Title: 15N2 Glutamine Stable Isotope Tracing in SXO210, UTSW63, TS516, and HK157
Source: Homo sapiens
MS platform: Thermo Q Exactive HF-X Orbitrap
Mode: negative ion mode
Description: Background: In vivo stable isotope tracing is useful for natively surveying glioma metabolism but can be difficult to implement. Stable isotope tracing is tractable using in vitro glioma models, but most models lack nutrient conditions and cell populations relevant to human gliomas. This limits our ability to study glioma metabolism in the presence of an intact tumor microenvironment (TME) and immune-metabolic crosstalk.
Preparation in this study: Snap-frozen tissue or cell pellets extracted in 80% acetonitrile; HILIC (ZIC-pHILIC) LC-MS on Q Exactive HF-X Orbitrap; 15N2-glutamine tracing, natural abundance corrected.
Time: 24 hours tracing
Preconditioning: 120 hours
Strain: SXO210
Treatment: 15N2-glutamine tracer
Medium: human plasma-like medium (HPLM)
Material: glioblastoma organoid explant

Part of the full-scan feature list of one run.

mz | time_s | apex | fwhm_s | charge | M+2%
554.346 | 132 | 1.4e6 | 16 | 1 | -
242.176 | 133 | 2.4e7 | 10 | 1 | -
248.080 | 133 | 1.3e7 | 14 | 2 | -
115.076 | 133 | 7.3e6 | 9 | 1 | -
171.012 | 133 | 3.3e6 | 5 | 1 | -
249.078 | 133 | 1.1e6 | 14 | 2 | -
480.309 | 137 | 4.2e6 | 14 | 1 | -
171.012 | 137 | 3.9e6 | 7 | 1 | 5
241.072 | 137 | 1.5e6 | 12 | 2 | -
165.055 | 137 | 1.3e6 | 8 | - | -
462.299 | 137 | 1.3e6 | 14 | 1 | -
478.294 | 138 | 1.7e6 | 11 | 1 | -
121.041 | 139 | 1.1e7 | 7 | 1 | -
94.981 | 142 | 4.9e7 | 19 | - | -
135.945 | 142 | 2.0e7 | 7 | - | -
163.061 | 142 | 5.6e6 | 12 | - | -
94.981 | 149 | 5.3e7 | 5 | 1 | -
135.945 | 150 | 2.1e7 | 7 | - | -
166.054 | 152 | 3.8e6 | 17 | - | -
94.981 | 154 | 5.5e7 | 17 | 1 | -
135.945 | 154 | 2.4e7 | 9 | - | -
114.936 | 154 | 1.7e6 | 5 | - | -
166.054 | 155 | 4.6e6 | 7 | - | -
163.061 | 156 | 4.9e6 | 9 | - | -
283.264 | 161 | 5.7e6 | 57 | - | -
76.970 | 162 | 8.4e6 | 13 | - | -
101.061 | 162 | 4.9e6 | 17 | - | -
114.936 | 164 | 2.0e6 | 14 | - | -
163.061 | 165 | 4.9e6 | 13 | - | -
166.054 | 167 | 4.9e6 | 11 | - | -
192.049 | 170 | 3.9e6 | 10 | 1 | 5
95.980 | 170 | 2.5e6 | 6 | - | -
94.981 | 172 | 5.5e7 | 20 | - | -
135.945 | 172 | 2.2e7 | 14 | - | -
95.980 | 172 | 2.8e6 | 39 | - | -
207.012 | 175 | 3.4e6 | 13 | - | -
94.981 | 179 | 5.1e7 | 6 | - | -
96.977 | 180 | 1.7e6 | 110 | - | -
94.981 | 182 | 5.0e7 | 5 | - | -
141.017 | 182 | 3.0e6 | 70 | - | -
